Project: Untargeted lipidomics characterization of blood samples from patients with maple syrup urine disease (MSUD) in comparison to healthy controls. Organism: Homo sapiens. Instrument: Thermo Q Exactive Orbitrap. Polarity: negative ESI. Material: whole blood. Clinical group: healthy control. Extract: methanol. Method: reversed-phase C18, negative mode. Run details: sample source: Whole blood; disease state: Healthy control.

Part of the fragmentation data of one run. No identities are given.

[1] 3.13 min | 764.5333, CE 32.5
# mass/charge	rel. int. [%]
78.9575	100
168.0421	64
227.2012	51
255.2328	47
690.5555	44
61.9868	25
689.5511	17
59.0123	16
169.0460	16
170.0466	11
80.9617	11
688.5471	7
283.2638	4
152.9948	3
284.2684	3
122.9840	3
96.9682	3

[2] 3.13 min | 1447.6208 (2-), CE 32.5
# mass/charge	rel. int. [%]
687.5447	100
688.5491	52
283.2642	52
701.5113	34
281.2483	33
419.2571	21
702.5168	16
802.5581	13
616.4710	12
284.2667	10
437.2674	10
689.5503	8
282.2519	6
617.4759	5
420.2596	5
803.5661	5
788.5427	5
642.4924	4

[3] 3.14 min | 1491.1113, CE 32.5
# mass/charge	rel. int. [%]
283.2641	100
152.9947	50
701.5131	43
281.2485	39
702.5164	34
419.2565	33
284.2676	24
168.0421	15
437.2691	12
714.5609	10
282.2522	9
788.5388	9
687.5430	9
420.2603	8
688.5505	8
713.5575	7
417.2402	6
715.5656	5

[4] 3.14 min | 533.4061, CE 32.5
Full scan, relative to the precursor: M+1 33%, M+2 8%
# mass/charge	rel. int. [%]
59.0123	100
473.3846	50
219.0871	15
457.3511	11
387.2748	8
473.4471	4
457.2945	3
216.8156	2
463.4667	2

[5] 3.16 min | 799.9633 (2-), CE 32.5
# mass/charge	rel. int. [%]
290.0882	100
673.2321	59
113.0229	55
835.2784	53
438.1428	39
799.9625	27
836.2872	23
161.0443	17
674.2322	17
364.3561	17
875.9700	13
445.4934	12
573.6729	12
620.5956	12
868.2804	11
404.9254	11
742.2454	11
340.3939	9

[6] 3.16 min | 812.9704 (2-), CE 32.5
# mass/charge	rel. int. [%]
290.0882	100
835.2853	79
673.2310	73
283.2641	60
113.0230	54
725.5073	34
152.9942	28
438.1435	28
161.0442	21
419.2576	21
305.2475	20
390.3738	13
646.6135	13
284.2690	11
812.9710	10
674.2395	10
739.5792	10
438.6452	9

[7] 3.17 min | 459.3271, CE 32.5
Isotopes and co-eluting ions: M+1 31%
# mass/charge	rel. int. [%]
459.3271	100
193.0497	8
51.0374	5
165.0544	3
151.0882	2
302.8874	2
402.9937	2
129.1290	2
59.0122	2

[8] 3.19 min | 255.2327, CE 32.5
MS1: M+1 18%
# mass/charge	rel. int. [%]
255.2327	100
91.5640	1

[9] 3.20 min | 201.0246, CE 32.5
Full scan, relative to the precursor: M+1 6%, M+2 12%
# mass/charge	rel. int. [%]
59.0122	100
201.0246	22
157.0344	9
87.0072	6
159.0139	5

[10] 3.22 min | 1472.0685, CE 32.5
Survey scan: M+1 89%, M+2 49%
# mass/charge	rel. int. [%]
279.2327	100
255.2327	40
281.2482	37
303.2325	20
714.5087	15
282.2522	9
740.5229	7
741.5319	6
196.0367	5
140.0107	4
452.2786	4
280.2355	4
738.5063	3
674.6957	2
966.2535	2
371.1817	2
514.5867	2
588.9648	2

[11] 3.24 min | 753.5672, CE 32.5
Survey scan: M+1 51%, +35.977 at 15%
# mass/charge	rel. int. [%]
59.0122	100
311.2219	27
78.9576	20
304.2373	15
122.9838	13
303.2340	11
269.2484	10
203.0079	6
270.2529	6
125.8790	5
68.0221	4

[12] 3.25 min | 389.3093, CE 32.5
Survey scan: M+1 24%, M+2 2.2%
# mass/charge	rel. int. [%]
59.0123	100

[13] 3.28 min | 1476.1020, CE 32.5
# mass/charge	rel. int. [%]
281.2484	100
255.2328	41
282.2520	25
716.5248	12
717.5258	11
256.2362	10
140.0106	4
452.2796	4
196.0373	3

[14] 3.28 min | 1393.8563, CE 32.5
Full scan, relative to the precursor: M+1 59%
# mass/charge	rel. int. [%]
113.0228	100
1333.8232	85
161.0444	47
100.0388	38
101.0229	38
485.8206	31
966.6669	30
917.2870	30
946.2890	30
446.3011	29
783.2349	27
610.2437	27
359.0455	27
599.3254	25
194.0436	24

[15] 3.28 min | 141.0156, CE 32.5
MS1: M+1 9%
# mass/charge	rel. int. [%]
59.0123	100

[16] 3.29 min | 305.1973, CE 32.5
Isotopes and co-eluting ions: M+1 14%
# mass/charge	rel. int. [%]
219.0870	100
305.1974	80
289.1662	48
59.0123	24
141.0156	13
97.0958	7
79.9479	6

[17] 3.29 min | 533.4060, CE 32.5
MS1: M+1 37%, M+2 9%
# mass/charge	rel. int. [%]
59.0123	100
473.3850	54
219.0872	12
457.3549	10
387.2754	8

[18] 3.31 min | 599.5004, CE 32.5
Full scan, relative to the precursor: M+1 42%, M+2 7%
# mass/charge	rel. int. [%]
61.9868	100
91.5673	2

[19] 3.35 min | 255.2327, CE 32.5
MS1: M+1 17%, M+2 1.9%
# mass/charge	rel. int. [%]
255.2327	100
91.5680	2

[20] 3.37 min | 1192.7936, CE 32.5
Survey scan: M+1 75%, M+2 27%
# mass/charge	rel. int. [%]
101.0229	100
179.0552	96
89.0229	85
221.0661	84
161.0443	69
113.0231	61
143.0338	50
808.6711	47
646.6125	42
1132.7748	34
119.0336	33
263.0778	21
87.0072	19
970.7142	16
85.0279	14
131.0333	12
125.0229	10
390.3744	9

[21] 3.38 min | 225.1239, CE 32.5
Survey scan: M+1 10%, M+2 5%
# mass/charge	rel. int. [%]
225.1241	100
182.1175	39
87.0074	6
85.0028	5
189.1153	4

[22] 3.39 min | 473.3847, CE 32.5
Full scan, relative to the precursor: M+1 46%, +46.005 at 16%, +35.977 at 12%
# mass/charge	rel. int. [%]
473.3853	100
219.0877	40
457.3520	38
387.2769	31
59.0123	23
258.8889	8
76.0977	8
52.9214	7
81.9945	7
105.1377	7

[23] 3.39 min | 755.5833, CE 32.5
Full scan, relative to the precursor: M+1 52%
# mass/charge	rel. int. [%]
59.0123	100

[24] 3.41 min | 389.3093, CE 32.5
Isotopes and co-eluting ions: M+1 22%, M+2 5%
# mass/charge	rel. int. [%]
59.0123	100

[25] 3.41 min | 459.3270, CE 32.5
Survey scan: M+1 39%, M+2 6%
# mass/charge	rel. int. [%]
459.3272	100
51.0374	5
271.7589	3
51.0353	2
74.9725	2
57.0051	2

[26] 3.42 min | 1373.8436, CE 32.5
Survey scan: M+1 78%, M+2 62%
# mass/charge	rel. int. [%]
113.0230	100
161.0444	88
1337.8593	78
101.0230	66
287.0371	46

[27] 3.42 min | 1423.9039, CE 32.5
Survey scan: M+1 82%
# mass/charge	rel. int. [%]
1363.8831	100
113.0231	87
101.0227	47
161.0441	44
1160.8077	28
160.0604	25
221.0663	23
1266.3788	22
432.9885	21
1119.3969	20
143.0341	20
228.2578	17
510.0479	17
119.0335	17
750.0570	17
100.0391	13

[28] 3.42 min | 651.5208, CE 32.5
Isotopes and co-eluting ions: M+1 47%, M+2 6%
# mass/charge	rel. int. [%]
59.0123	100
591.5555	4
337.3302	3

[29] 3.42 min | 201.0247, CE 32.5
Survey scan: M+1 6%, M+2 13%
# mass/charge	rel. int. [%]
59.0123	100
201.0245	19
87.0073	13
157.0344	8
159.0142	3
97.0698	2

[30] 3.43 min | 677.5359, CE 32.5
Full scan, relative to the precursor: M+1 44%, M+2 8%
# mass/charge	rel. int. [%]
59.0123	100
112.9842	3

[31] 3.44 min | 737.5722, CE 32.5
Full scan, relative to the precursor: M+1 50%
# mass/charge	rel. int. [%]
59.0123	100
700.4965	3
410.0767	3
436.2780	3
715.4477	3
83.0486	3
556.5020	2
468.6776	2
236.2601	2
83.9630	2
88.0226	2

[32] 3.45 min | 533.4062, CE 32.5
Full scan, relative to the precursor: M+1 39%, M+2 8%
# mass/charge	rel. int. [%]
59.0122	100
473.3858	57
457.3553	14
219.0872	13
387.2761	10
405.1443	4
351.1350	4
308.9471	3
77.8896	3
66.9671	3

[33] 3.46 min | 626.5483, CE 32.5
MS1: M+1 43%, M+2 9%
# mass/charge	rel. int. [%]
61.9868	100
59.0123	8
566.5526	3

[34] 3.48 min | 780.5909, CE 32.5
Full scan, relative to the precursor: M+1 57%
# mass/charge	rel. int. [%]
333.2802	100
59.0123	44
331.2638	22
464.3189	14
305.2483	11
78.9574	9
140.0116	8
642.0876	7
516.5766	6
673.1922	6
78.0057	6
151.8059	6

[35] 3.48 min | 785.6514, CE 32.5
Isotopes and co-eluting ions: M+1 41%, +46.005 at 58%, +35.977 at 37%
# mass/charge	rel. int. [%]
78.9576	100
168.0421	75
785.6542	41
531.3696	22
769.6461	17
59.0121	11
102.8954	11
187.1797	10

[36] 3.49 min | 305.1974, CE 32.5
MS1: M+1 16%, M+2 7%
# mass/charge	rel. int. [%]
219.0876	100
305.1973	84
289.1667	57
59.0122	28
141.0157	16
131.9168	6
268.9767	5
186.1011	5
90.0364	5
74.9893	5
97.9928	4

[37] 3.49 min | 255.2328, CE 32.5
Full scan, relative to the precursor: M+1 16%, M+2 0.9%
# mass/charge	rel. int. [%]
255.2328	100
91.5668	2

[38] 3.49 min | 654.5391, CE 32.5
# mass/charge	rel. int. [%]
59.0123	100
594.5787	16
336.3276	7
337.3306	6
61.9868	6
60.0156	4
338.3356	4
366.3641	3
359.1847	3
89.0232	3
498.5047	2
267.7705	2
137.9465	2

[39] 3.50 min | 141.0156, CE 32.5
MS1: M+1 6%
# mass/charge	rel. int. [%]
59.0123	100
91.5645	2

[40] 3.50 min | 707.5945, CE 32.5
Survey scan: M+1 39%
# mass/charge	rel. int. [%]
61.9868	100
59.0123	21
647.6146	9
391.3770	6
390.3721	6
237.2220	3
60.0156	2

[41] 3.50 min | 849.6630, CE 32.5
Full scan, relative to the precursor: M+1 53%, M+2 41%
# mass/charge	rel. int. [%]
78.9574	100
168.0421	87
799.6697	60

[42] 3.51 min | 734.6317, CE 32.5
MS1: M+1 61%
# mass/charge	rel. int. [%]
89.0229	100
59.0122	3
87.0072	2
261.8480	2
339.1761	2

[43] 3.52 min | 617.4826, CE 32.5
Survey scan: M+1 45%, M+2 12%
# mass/charge	rel. int. [%]
601.4507	100
531.3724	88
363.1855	85
539.8618	8
608.3472	7
499.5953	7
209.8475	7
93.9977	7
202.9232	7
131.1150	6
90.8802	5

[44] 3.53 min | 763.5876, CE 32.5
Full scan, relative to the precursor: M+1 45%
# mass/charge	rel. int. [%]
59.0123	100
129.0544	3
269.2741	3
161.1014	3
411.1798	3
74.0208	3
61.0458	2

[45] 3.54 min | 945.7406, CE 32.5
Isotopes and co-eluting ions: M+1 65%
# mass/charge	rel. int. [%]
116.9274	100
297.1524	78
395.2987	64
331.8364	62

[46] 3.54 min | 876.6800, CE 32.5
# mass/charge	rel. int. [%]
78.9574	100
168.0420	75
802.6849	57
61.9868	54
169.0459	10
801.6808	9
170.0464	6
80.9617	4
255.2327	4
122.9838	4
799.6763	3
800.6721	3
96.9682	2

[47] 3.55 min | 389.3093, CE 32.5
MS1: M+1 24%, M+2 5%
# mass/charge	rel. int. [%]
59.0123	100

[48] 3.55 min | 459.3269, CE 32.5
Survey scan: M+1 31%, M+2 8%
# mass/charge	rel. int. [%]
459.3271	100
59.0123	5
51.0374	4
424.6866	4
297.7355	4
249.9313	3
417.3060	3
436.8363	3
256.8545	3
70.9579	3
316.1202	3

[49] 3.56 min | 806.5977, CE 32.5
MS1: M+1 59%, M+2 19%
# mass/charge	rel. int. [%]
115.9193	100
158.9743	50
100.9320	28
97.0644	5
101.0231	3
159.0650	3
255.2340	2
59.0121	2

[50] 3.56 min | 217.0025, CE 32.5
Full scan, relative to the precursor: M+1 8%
# mass/charge	rel. int. [%]
59.0123	100
174.9917	38
217.0026	24

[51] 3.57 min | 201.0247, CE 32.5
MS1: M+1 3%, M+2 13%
# mass/charge	rel. int. [%]
59.0123	100
201.0246	21
87.0073	7
157.0351	6
159.0135	3
113.0595	2

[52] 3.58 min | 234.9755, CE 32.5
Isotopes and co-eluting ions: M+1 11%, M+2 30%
# mass/charge	rel. int. [%]
59.0123	100
207.9513	5
234.9755	5
202.0099	3
148.9381	3
148.8261	2

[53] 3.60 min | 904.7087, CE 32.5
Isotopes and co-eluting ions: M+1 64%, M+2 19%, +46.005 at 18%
# mass/charge	rel. int. [%]
78.9575	100
255.2327	75
168.0422	73
830.7129	61
367.3573	30
829.7078	12
169.0461	10
170.0465	9
89.0229	8
827.7096	8
651.3884	5
227.2009	5
80.9618	5
152.1146	4
83.0746	4

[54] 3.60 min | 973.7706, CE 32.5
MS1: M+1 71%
# mass/charge	rel. int. [%]
115.9193	100
158.9745	67
325.1869	46
842.6596	35
266.1314	35
508.7706	32
538.1678	31
217.0999	29
120.9148	28

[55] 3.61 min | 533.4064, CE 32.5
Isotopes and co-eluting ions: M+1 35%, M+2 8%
# mass/charge	rel. int. [%]
59.0123	100
473.3847	54
219.0876	16
387.2748	12
457.3530	11
67.9220	2

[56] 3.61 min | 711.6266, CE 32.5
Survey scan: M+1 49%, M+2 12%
# mass/charge	rel. int. [%]
61.9868	100
59.0122	4
651.6440	2

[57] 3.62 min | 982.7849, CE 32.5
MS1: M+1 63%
# mass/charge	rel. int. [%]
281.2485	100
255.2322	34
982.7780	6
283.2632	5
273.8486	3
640.8707	3
668.1832	3
226.0292	3
425.1180	3
78.0685	3
148.9170	3
275.8919	3

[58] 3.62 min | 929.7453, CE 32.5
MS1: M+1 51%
# mass/charge	rel. int. [%]
78.9576	100
168.0435	65
161.8146	51
712.3395	50

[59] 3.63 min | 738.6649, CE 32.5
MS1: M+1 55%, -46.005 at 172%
# mass/charge	rel. int. [%]
89.0229	100
61.9868	33
59.0123	6
589.3638	2
198.8618	2
59.9457	2

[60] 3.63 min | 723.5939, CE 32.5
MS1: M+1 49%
# mass/charge	rel. int. [%]
59.0123	100
663.6475	5

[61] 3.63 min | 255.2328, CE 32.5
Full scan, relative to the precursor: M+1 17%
# mass/charge	rel. int. [%]
255.2328	100
91.5654	1

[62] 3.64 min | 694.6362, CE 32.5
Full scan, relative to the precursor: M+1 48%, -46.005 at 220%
# mass/charge	rel. int. [%]
59.0123	100
392.3904	24
634.6129	18
378.3748	18
237.2216	11
648.6230	10
541.2208	6
366.3733	5
223.2064	5
649.1592	5
317.6655	5
143.1096	5
98.0029	4
138.1526	4

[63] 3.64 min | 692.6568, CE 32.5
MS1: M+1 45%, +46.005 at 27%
# mass/charge	rel. int. [%]
59.0123	100
632.6376	2

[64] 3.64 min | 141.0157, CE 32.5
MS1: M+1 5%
# mass/charge	rel. int. [%]
59.0123	100

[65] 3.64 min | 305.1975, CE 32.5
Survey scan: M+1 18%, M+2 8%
# mass/charge	rel. int. [%]
219.0874	100
305.1971	98
289.1660	48
59.0123	18
141.0161	10
163.0788	6
157.9175	5
80.9710	4

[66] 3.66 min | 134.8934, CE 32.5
# mass/charge	rel. int. [%]
134.8933	100
99.9242	3
107.0490	1
115.9213	1

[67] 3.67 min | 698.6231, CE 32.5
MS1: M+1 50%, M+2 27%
# mass/charge	rel. int. [%]
61.9867	100
643.3990	32
59.0124	30
91.9149	26
225.1539	24

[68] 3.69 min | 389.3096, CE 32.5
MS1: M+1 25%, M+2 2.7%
# mass/charge	rel. int. [%]
59.0123	100

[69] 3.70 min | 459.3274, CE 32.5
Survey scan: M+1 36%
# mass/charge	rel. int. [%]
459.3274	100
51.0373	6
142.0775	3
330.6605	3
171.0088	3
138.8208	2

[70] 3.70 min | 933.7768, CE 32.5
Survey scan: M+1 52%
# mass/charge	rel. int. [%]
255.2334	100
256.2360	34
396.3926	25
748.7712	20
412.3529	19
155.1044	18
416.1511	18
427.2877	18
120.1447	17

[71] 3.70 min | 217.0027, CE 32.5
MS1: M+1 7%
# mass/charge	rel. int. [%]
59.0123	100
174.9915	43
217.0025	24
61.9867	2

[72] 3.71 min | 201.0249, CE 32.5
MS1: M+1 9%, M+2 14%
# mass/charge	rel. int. [%]
59.0123	100
201.0247	22
87.0071	10
157.0348	9
159.0140	3
113.0593	2

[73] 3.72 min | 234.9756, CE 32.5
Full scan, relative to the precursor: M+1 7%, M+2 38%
# mass/charge	rel. int. [%]
59.0123	100
207.9519	7
148.9380	3
190.9866	2
234.9740	2

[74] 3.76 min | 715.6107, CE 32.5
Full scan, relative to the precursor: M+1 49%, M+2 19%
# mass/charge	rel. int. [%]
59.0123	100
542.4503	4
79.6622	4
190.1811	3
91.5676	3
147.2104	3
150.7816	3
55.1214	3
65.4921	3
61.8304	2
